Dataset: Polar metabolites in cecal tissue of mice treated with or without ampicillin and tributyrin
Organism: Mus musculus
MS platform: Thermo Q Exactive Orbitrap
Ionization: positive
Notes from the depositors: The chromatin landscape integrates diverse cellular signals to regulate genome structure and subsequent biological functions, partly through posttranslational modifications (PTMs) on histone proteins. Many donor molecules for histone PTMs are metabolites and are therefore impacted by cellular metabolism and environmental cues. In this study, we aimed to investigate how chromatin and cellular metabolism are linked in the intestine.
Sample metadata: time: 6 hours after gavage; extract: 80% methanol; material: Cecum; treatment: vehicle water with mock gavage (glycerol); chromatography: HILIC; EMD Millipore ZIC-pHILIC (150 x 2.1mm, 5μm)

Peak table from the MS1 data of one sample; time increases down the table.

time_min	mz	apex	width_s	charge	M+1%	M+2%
6.38	85.028	1.2e5	7	-	-	-
6.38	124.076	8.6e4	20	-	-	-
6.39	800.575	3.0e5	25	-	-	-
6.39	448.254	8.1e4	25	-	-	-
6.41	391.284	4.9e5	41	1	27	-
6.41	203.139	2.3e5	27	-	-	-
6.41	176.038	1.6e5	25	-	-	-
6.41	216.102	1.5e5	18	-	-	-
6.41	264.269	8.7e4	68	-	-	-
6.41	172.108	8.6e4	21	-	-	-
6.41	224.103	6.5e4	16	-	-	-
6.42	556.342	7.0e5	23	1	38	6
6.42	574.352	4.0e5	29	1	33	-
6.42	647.426	2.0e5	34	-	-	-
6.42	671.426	1.2e5	23	1	58	-
6.42	611.426	1.2e5	21	1	40	-
6.42	623.282	1.0e5	16	1	43	-
6.44	186.124	1.1e5	25	-	-	-
6.44	554.325	6.2e5	25	1	31	-
6.44	799.571	5.8e5	21	-	-	-
6.44	572.337	3.9e5	25	1	30	-
6.44	447.250	2.6e5	29	-	-	-
6.44	702.353	1.5e5	20	-	-	-
6.44	464.283	9.9e4	32	1	32	-
6.44	855.535	7.2e4	23	-	-	-
6.47	263.139	1.9e5	32	-	-	-
6.47	259.202	9.8e4	14	-	-	-
6.47	150.077	9.0e4	18	-	-	-
6.47	248.168	6.3e4	14	-	-	-
6.47	542.326	7.1e4	23	1	34	-
6.50	659.404	5.7e5	18	1	37	10
6.50	839.563	3.3e5	32	-	-	-
6.50	532.293	1.1e5	25	-	-	-
6.50	454.116	8.3e4	20	1	41	-
6.50	703.357	6.5e4	20	-	-	-
6.53	214.091	1.3e5	103	-	-	-
6.53	307.165	9.1e4	25	-	-	-
6.53	821.594	1.5e5	29	1	33	-
6.53	552.310	1.1e5	23	-	-	-
6.53	513.116	8.5e4	16	1	30	-
6.53	548.299	7.1e4	14	1	45	-
6.53	602.404	6.7e4	32	-	-	-
6.56	174.055	2.0e5	18	-	-	-
6.56	137.046	1.8e5	18	-	-	-
6.56	231.123	1.1e5	27	-	-	-
6.56	266.139	9.5e4	21	-	-	-
6.56	189.069	9.0e4	23	-	-	-
6.56	277.216	8.8e4	16	-	-	-
6.56	148.043	7.9e4	16	-	-	-
6.56	217.064	7.8e4	45	-	-	-
6.56	309.181	6.7e4	23	-	-	-
6.56	492.186	5.9e5	16	1	27	7
6.56	700.337	2.6e5	21	1	47	-
6.56	497.141	9.1e4	18	-	-	-
6.56	597.287	6.3e4	34	-	-	-
6.59	99.055	6.7e5	18	1	4	-
6.59	424.306	3.7e5	23	-	-	-
6.59	81.045	3.2e5	16	-	-	-
6.59	240.142	1.8e5	110	-	-	-
6.59	331.248	1.4e5	25	-	-	-
6.59	238.253	1.2e5	60	-	-	-
6.59	158.081	1.1e5	46	-	-	-
6.59	195.088	8.8e4	31	-	-	-
6.59	184.108	7.9e4	12	-	-	-
6.59	348.274	7.6e4	21	-	-	-
6.59	266.160	6.5e4	18	-	-	-
6.59	528.310	7.9e5	25	1	34	-
6.59	546.321	4.5e5	29	-	-	-
6.59	832.592	3.9e5	25	-	-	-
6.59	587.287	1.2e5	29	1	38	-
6.59	625.323	6.5e4	49	-	-	-
6.62	86.060	3.3e5	185	-	-	-
6.62	295.227	1.1e5	29	-	-	-
6.62	318.227	1.0e5	46	-	-	-
6.62	228.123	9.2e4	87	-	-	-
6.62	224.128	9.0e4	22	-	-	-
6.62	804.570	1.6e5	29	-	-	-
6.62	514.365	9.5e4	34	-	-	-
6.65	256.166	1.0e5	118	-	-	-
6.65	425.309	9.3e4	27	-	-	-
6.65	269.174	8.3e4	32	-	-	-
6.65	313.237	7.9e4	23	-	-	-
6.65	302.196	6.8e4	20	-	-	-
6.65	442.316	1.8e5	22	-	-	-
6.65	547.324	1.3e5	29	-	-	-
6.65	712.498	8.4e4	30	1	46	-
6.68	276.196	3.1e5	138	-	-	-
6.68	139.050	1.6e5	13	-	-	-
6.68	371.258	1.2e5	29	-	-	-
6.68	589.302	3.5e5	85	-	-	-
6.68	803.566	2.8e5	30	-	-	-
6.68	637.442	2.4e5	31	1	43	19
6.71	130.159	3.8e5	112	-	-	-
6.71	170.081	2.3e5	53	-	-	-
6.71	112.062	2.2e5	16	-	-	-
6.71	206.081	2.1e5	16	-	-	-
6.71	152.071	2.0e5	25	-	-	-
6.71	194.118	2.0e5	98	-	-	-
6.71	239.102	1.8e5	16	-	-	-
6.71	114.055	8.7e4	27	-	-	-
6.71	413.309	7.9e4	20	-	-	-
6.71	286.103	7.0e4	11	-	-	-
6.71	204.069	6.9e4	29	-	-	-
6.74	183.033	3.0e5	18	-	-	-
6.74	111.044	2.0e5	18	-	-	-
6.74	139.042	1.8e5	7	-	-	-
6.74	304.212	1.1e5	16	-	-	-
6.74	341.247	8.7e4	20	-	-	-
6.74	226.107	8.6e4	42	-	-	-
6.74	154.061	7.4e4	13	-	-	-
6.77	61.040	3.9e5	18	-	-	-
6.77	114.091	3.8e5	43	1	8	-
6.77	72.997	3.5e5	18	-	-	-
6.77	71.049	1.8e5	14	-	-	-
6.77	241.155	1.7e5	47	-	-	-
6.77	60.081	1.5e5	11	-	-	-
6.77	251.048	1.3e5	15	-	-	-
6.77	151.061	1.0e5	18	-	-	-
6.77	359.258	9.3e4	23	-	-	-
6.77	171.149	7.9e4	138	-	-	-
6.77	241.093	7.2e4	15	-	-	-
6.77	220.118	6.6e4	13	-	-	-
6.77	116.107	6.5e4	29	-	-	-
6.77	206.102	6.3e4	42	-	-	-
6.77	761.302	3.3e5	26	1	46	12
6.77	498.342	1.5e5	41	1	30	-
6.77	565.384	6.9e4	20	1	38	-
6.80	412.306	2.3e5	25	-	-	-
6.80	129.066	6.5e4	35	-	-	-
6.80	159.076	6.3e4	22	-	-	-
6.83	130.159	3.7e5	7	-	-	-
6.83	229.118	2.5e5	76	-	-	-
6.83	174.076	8.1e4	24	-	-	-
6.83	225.124	7.5e4	38	-	-	-
6.83	250.093	6.6e4	18	-	-	-
6.83	216.123	6.4e4	70	-	-	-
6.86	156.065	1.0e5	31	-	-	-
6.86	254.102	9.9e4	28	-	-	-
6.86	244.154	9.8e4	20	-	-	-
6.86	232.039	7.8e4	24	-	-	-
6.86	87.091	6.8e4	24	-	-	-
6.87	698.322	6.4e4	26	1	43	-
6.89	170.117	7.8e5	40	-	-	-
6.89	188.128	5.3e5	38	-	-	-
6.89	240.102	4.8e5	19	1	20	15
6.89	160.133	4.4e5	22	-	-	-
6.89	60.044	3.5e5	48	-	-	-
6.89	270.155	2.4e5	19	-	-	-
6.89	253.128	2.3e5	20	-	-	-
6.92	139.042	4.0e5	15	-	-	-
6.95	204.086	1.3e5	24	-	-	-
6.95	140.053	8.0e4	28	-	-	-
6.96	678.363	1.0e5	20	1	37	13
6.98	148.043	6.9e5	9	-	-	-
6.98	200.092	3.2e5	68	-	-	-
6.98	190.144	2.3e5	22	-	-	-
6.98	118.122	1.8e5	48	-	-	-
6.98	199.144	1.3e5	28	-	-	-
6.98	157.170	7.9e4	72	-	-	-
6.98	192.087	7.8e4	22	-	-	-
6.98	277.199	7.5e4	129	-	-	-
6.98	180.069	6.7e4	17	-	-	-
7.02	90.055	6.2e5	19	-	-	-
7.02	61.040	4.6e5	22	-	-	-
7.02	144.982	2.9e5	30	-	-	-
7.02	146.980	1.5e5	38	-	-	-
7.02	160.097	1.5e5	51	-	-	-
7.02	379.295	1.4e5	37	-	-	-
7.02	70.065	1.0e5	24	-	-	-
7.02	164.092	9.7e4	29	-	-	-
7.02	146.081	9.3e4	37	-	-	-
7.02	253.093	7.6e4	15	-	-	-
7.02	372.077	7.6e4	11	-	-	-
7.02	143.154	7.2e4	42	-	-	-
7.02	247.111	6.9e4	9	-	-	-
7.02	107.070	6.5e4	28	-	-	-
7.02	562.333	1.6e5	30	2	58	-
7.02	541.328	1.0e5	20	2	68	-
7.02	518.348	8.8e4	40	1	32	-
7.02	501.321	6.6e4	60	-	-	-
7.02	554.335	6.4e4	17	2	62	-
7.02	561.827	6.4e4	26	-	-	-
7.05	172.043	2.8e5	35	-	-	-
7.05	215.139	1.1e5	30	-	-	-
7.05	112.050	1.0e5	9	-	-	-
7.05	182.081	9.1e4	19	-	-	-
7.05	158.154	8.6e4	136	-	-	-
7.05	144.048	8.5e4	17	-	-	-
7.05	152.050	8.0e4	13	-	-	-
7.05	171.121	7.2e4	7	-	-	-
7.05	548.819	1.6e5	30	-	-	-
7.05	570.321	1.1e5	28	1	29	-
7.05	582.330	6.4e4	54	-	-	-
7.08	100.075	6.6e5	9	-	-	-
7.08	114.091	4.1e5	39	-	-	-
7.08	176.038	3.2e5	19	-	-	-
7.08	191.164	1.8e5	44	-	-	-
7.08	133.032	9.9e4	9	-	-	-
7.08	144.102	8.9e4	44	-	-	-
7.08	89.079	7.3e4	31	-	-	-
7.08	313.118	6.7e4	17	-	-	-
7.08	196.097	6.4e4	13	-	-	-
7.08	477.176	7.4e4	20	1	19	-
7.11	294.101	2.4e5	17	-	-	-
7.11	144.065	2.2e5	20	-	-	-
7.11	148.097	1.8e5	20	-	-	-
7.11	137.046	1.4e5	15	-	-	-
7.11	111.055	1.1e5	17	-	-	-
7.11	129.138	1.0e5	19	-	-	-
7.11	231.134	1.0e5	13	-	-	-
7.11	166.107	9.3e4	17	-	-	-
7.11	191.111	8.6e4	15	-	-	-
7.11	115.050	8.5e4	13	-	-	-
7.11	113.060	7.8e4	15	-	-	-
7.11	125.107	7.7e4	7	-	-	-
7.11	130.123	7.1e4	7	-	-	-
7.11	120.065	6.4e4	11	-	-	-
7.11	561.325	1.1e5	30	-	-	-
7.11	540.320	6.3e4	19	2	60	-
7.14	139.098	1.3e5	40	-	-	-
7.14	176.092	1.0e5	26	-	-	-
7.14	226.128	8.3e4	15	-	-	-
7.14	69.033	6.5e4	11	-	-	-
7.15	548.317	2.6e5	37	-	-	-
7.17	137.059	4.1e5	22	-	-	-
7.17	257.114	2.7e5	15	-	-	-
7.17	61.028	1.4e5	20	-	-	-
7.17	84.044	7.7e4	55	-	-	-
7.18	676.347	1.2e5	18	-	-	-
7.20	272.096	3.0e5	26	-	-	-
7.20	60.081	1.6e5	11	-	-	-
7.20	251.078	1.3e5	11	-	-	-
7.20	71.012	1.2e5	9	-	-	-
7.20	180.102	1.1e5	13	-	-	-
7.20	119.035	8.4e4	11	-	-	-
7.23	100.075	6.5e5	9	-	-	-
7.23	57.033	2.4e5	13	-	-	-
7.23	102.091	2.2e5	51	-	-	-
7.23	178.072	1.8e5	13	-	-	-
7.23	73.028	1.7e5	13	-	-	-
7.23	232.270	1.5e5	18	-	-	-
7.23	268.247	1.2e5	24	-	-	-
7.24	461.181	5.6e5	26	-	-	-
7.24	452.312	2.3e5	28	1	27	-
7.24	693.345	1.3e5	31	1	26	-
7.24	568.304	8.1e4	13	1	23	-
7.24	454.117	6.8e4	22	-	-	-
7.26	59.073	5.0e5	16	-	-	-
7.26	71.049	4.2e5	13	-	-	-
7.26	59.072	1.6e5	22	-	-	-
7.26	133.049	8.5e4	15	-	-	-
7.27	543.186	5.7e5	22	1	25	4
7.27	748.210	2.6e5	18	1	35	11
7.27	463.301	2.1e5	9	1	20	-
7.27	644.313	6.7e4	16	1	29	-
7.29	210.133	6.7e5	16	-	-	-
7.29	173.081	3.7e5	16	-	-	-
7.29	58.064	2.5e5	24	-	-	-
7.29	271.111	2.4e5	22	-	-	-
7.29	188.165	1.4e5	16	-	-	-
7.32	90.091	5.7e5	15	-	-	-
7.32	146.117	4.6e5	7	-	-	-
7.32	235.162	2.6e5	18	-	-	-
7.32	57.034	2.5e5	9	-	-	-
7.32	62.289	2.3e5	18	-	-	-
7.32	102.091	2.3e5	9	-	-	-
7.32	232.040	1.7e5	7	-	-	-
7.32	134.060	1.4e5	28	-	-	-
7.32	69.033	9.9e4	7	-	-	-
7.33	542.190	1.4e5	20	-	-	-
7.33	462.185	1.2e5	26	-	-	-
7.35	100.039	2.3e5	22	-	-	-
7.35	61.028	1.8e5	13	-	-	-
7.35	220.108	1.4e5	11	-	-	-
7.35	212.103	1.3e5	7	-	-	-
7.35	379.295	1.1e5	9	-	-	-
7.36	692.342	3.7e5	31	-	-	-
7.36	460.276	3.2e5	18	1	21	5
7.36	482.258	7.2e4	16	-	-	-
7.38	381.163	2.5e5	13	-	-	-
7.38	144.065	1.0e5	7	-	-	-
7.38	116.072	6.9e4	13	-	-	-
7.39	480.149	1.2e5	15	1	17	-
7.41	172.097	2.8e5	22	-	-	-
7.41	89.079	1.4e5	43	-	-	-
7.41	73.028	1.1e5	7	-	-	-
7.41	327.155	1.1e5	28	-	-	-
7.42	507.187	1.4e5	18	1	20	-
7.44	121.039	6.1e5	22	-	-	-
7.44	115.063	5.9e5	19	-	-	-
7.44	110.060	5.6e5	18	-	-	-
7.44	367.141	2.7e5	13	-	-	-
7.44	151.096	1.7e5	45	-	-	-
7.44	89.060	7.3e4	42	-	-	-
7.48	213.052	2.2e5	17	-	-	-
7.48	143.081	1.7e5	55	-	-	-
7.48	309.122	1.7e5	13	-	-	-
7.48	258.108	1.5e5	17	-	-	-
7.48	264.126	1.2e5	13	-	-	-
7.51	112.039	1.9e5	15	-	-	-
7.51	208.100	1.5e5	17	-	-	-
7.51	325.154	1.4e5	15	-	-	-
7.51	203.102	7.7e4	23	-	-	-
7.54	450.296	8.6e4	49	-	-	-
7.54	589.246	6.7e4	13	1	28	-
7.57	196.064	7.4e5	21	1	7	5
7.57	257.113	4.6e5	15	1	10	-
7.57	210.114	3.1e5	17	-	-	-
7.57	182.081	1.9e5	36	-	-	-
7.57	180.102	1.9e5	28	-	-	-
7.57	193.088	1.8e5	17	-	-	-
7.57	240.090	1.7e5	25	-	-	-
7.57	186.076	1.7e5	30	-	-	-
7.57	214.107	1.4e5	23	-	-	-
7.57	160.133	1.3e5	15	-	-	-
7.57	225.123	1.2e5	17	-	-	-
7.57	209.118	1.1e5	15	-	-	-
7.57	229.118	9.4e4	15	-	-	-
7.57	310.147	7.8e4	13	-	-	-
7.57	117.066	6.8e4	26	-	-	-
7.57	475.247	9.2e4	19	1	23	-
7.60	100.075	6.6e5	40	1	5	-
7.60	154.086	2.4e5	21	-	-	-
7.60	202.107	1.8e5	23	-	-	-
7.60	126.022	1.7e5	25	-	-	-
7.60	328.151	1.6e5	15	-	-	-
7.60	208.118	1.2e5	21	-	-	-
7.60	168.065	1.1e5	26	-	-	-
7.60	152.047	9.2e4	13	-	-	-
7.60	154.097	8.8e4	13	-	-	-
7.60	83.085	7.0e4	15	-	-	-
7.60	197.092	7.0e4	21	-	-	-
7.63	276.196	2.6e5	30	-	-	-
7.63	231.134	1.7e5	28	-	-	-
7.63	181.053	1.6e5	21	-	-	-
7.63	105.066	1.2e5	17	-	-	-
7.63	228.196	1.2e5	36	-	-	-
7.63	244.190	1.1e5	34	-	-	-
7.63	140.037	1.1e5	13	-	-	-
7.63	241.203	9.8e4	40	-	-	-
7.63	211.144	9.0e4	17	-	-	-
7.63	145.134	8.6e4	19	-	-	-
7.63	267.174	8.4e4	17	-	-	-
7.63	168.102	7.0e4	15	-	-	-
7.66	325.179	7.7e5	19	1	16	-
7.66	123.055	6.9e5	63	-	-	-
7.66	244.098	3.5e5	21	-	-	-
7.66	260.072	3.3e5	21	-	-	-
7.66	392.221	1.5e5	19	-	-	-
7.66	181.108	1.2e5	23	-	-	-
7.66	199.108	9.3e4	23	-	-	-
7.66	168.095	9.0e4	19	-	-	-
7.66	284.151	7.6e4	13	-	-	-
7.66	267.124	7.3e4	13	-	-	-
7.66	55.054	6.8e4	17	-	-	-
7.66	84.044	6.7e4	34	-	-	-
7.66	211.107	6.5e4	30	-	-	-
7.67	686.314	4.1e5	11	1	33	15
7.67	465.206	2.6e5	13	1	23	10
7.67	664.333	2.4e5	11	1	34	15
7.67	461.198	7.1e4	15	1	23	-
7.70	249.144	5.9e5	21	1	9	-
7.70	156.065	1.1e5	21	-	-	-
7.70	240.142	1.0e5	27	-	-	-
7.70	237.114	6.4e4	13	-	-	-
7.70	676.294	1.3e5	15	1	32	19
7.70	456.115	1.0e5	40	1	15	-
7.70	481.180	9.0e4	13	-	-	-
7.70	832.452	7.2e4	15	1	56	-
7.73	146.980	1.6e5	34	-	-	-
7.73	254.140	9.8e4	15	-	-	-
7.73	433.203	9.6e4	13	-	-	-
7.73	176.092	8.4e4	28	-	-	-
7.73	228.086	6.8e4	23	-	-	-
7.76	196.133	4.4e5	21	-	-	-
7.76	144.982	3.5e5	30	-	-	-
7.76	184.118	2.1e5	15	-	-	-
7.76	242.102	1.1e5	23	-	-	-
7.76	204.086	1.0e5	21	-	-	-
7.76	195.123	1.0e5	46	-	-	-
7.76	613.282	4.7e5	19	1	33	9
7.76	480.278	1.0e5	19	1	25	-
7.76	854.434	7.2e4	19	1	51	19
7.79	153.139	7.0e5	19	1	10	-
7.79	86.060	6.1e5	47	-	-	-
7.79	189.073	4.4e5	17	-	-	-
7.79	134.081	4.2e5	28	-	-	-
7.79	142.086	3.7e5	21	1	11	-
7.79	239.114	2.9e5	25	-	-	-
7.79	150.034	2.3e5	15	-	-	-
7.79	189.123	2.2e5	61	-	-	-
7.79	172.108	1.3e5	15	-	-	-
7.79	338.341	1.2e5	57	-	-	-
7.79	111.055	1.1e5	66	-	-	-
7.79	233.113	1.1e5	21	-	-	-
7.79	169.133	1.0e5	21	-	-	-
7.79	226.180	9.1e4	29	-	-	-
7.79	139.058	8.6e4	19	-	-	-
7.79	137.081	7.9e4	10	-	-	-
7.79	187.108	7.6e4	29	-	-	-
